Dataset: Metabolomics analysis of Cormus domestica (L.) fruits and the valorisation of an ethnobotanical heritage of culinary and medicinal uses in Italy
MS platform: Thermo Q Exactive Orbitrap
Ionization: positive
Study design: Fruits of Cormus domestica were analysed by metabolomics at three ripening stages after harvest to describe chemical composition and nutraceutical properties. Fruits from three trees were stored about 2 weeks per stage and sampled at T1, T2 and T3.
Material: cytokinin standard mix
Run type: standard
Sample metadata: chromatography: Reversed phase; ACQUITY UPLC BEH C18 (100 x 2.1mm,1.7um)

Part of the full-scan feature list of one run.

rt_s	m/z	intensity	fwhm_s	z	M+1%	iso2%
447	179.1039	2.5e6	3	1	9	-
447	139.1116	1.5e6	4	1	11	-
447	323.1828	4.5e5	5	-	-	-
447	399.1776	2.7e5	3	-	-	-
448	157.1222	1.1e6	4	-	-	-
448	261.1096	5.6e5	4	-	-	-
448	163.1116	5.9e5	3	-	-	-
448	246.1698	4.6e5	3	-	-	-
449	162.9913	1.2e6	6	-	-	-
449	192.1745	5.2e5	3	-	-	-
449	293.1358	6.5e5	4	-	-	-
449	245.1510	4.7e5	3	-	-	-
450	255.1564	2.0e6	5	1	13	-
450	295.1515	9.1e5	4	-	-	-
450	167.0494	2.9e5	201	-	-	-
450	259.1539	4.4e5	3	-	-	-
450	238.1774	3.8e5	3	-	-	-
450	281.1358	1.2e6	4	1	14	-
450	199.1691	8.9e5	4	-	-	-
451	221.1507	1.2e6	3	1	14	-
451	127.0750	3.0e5	5	-	-	-
451	269.1357	5.9e5	6	-	-	-
451	149.0177	2.7e5	13	-	-	-
452	201.1484	5.8e5	3	-	-	-
452	200.2371	2.7e5	3	-	-	-
453	199.1302	1.7e6	5	-	-	-
453	187.1328	8.4e5	5	-	-	-
453	172.1331	5.3e5	5	-	-	-
454	263.1617	1.3e6	4	-	-	-
454	373.2194	4.1e5	5	-	-	-
454	191.1038	3.6e5	3	-	-	-
455	181.0495	1.2e6	3	-	-	-
455	163.0388	1.2e6	3	-	-	-
455	241.1771	8.5e5	3	-	-	-
455	268.1542	4.2e5	3	-	-	-
455	261.0523	3.5e5	3	-	-	-
455	211.1299	5.1e5	7	-	-	-
455	127.0751	3.2e5	5	-	-	-
455	265.1409	1.3e6	4	1	16	-
455	225.1486	4.4e5	3	-	-	-
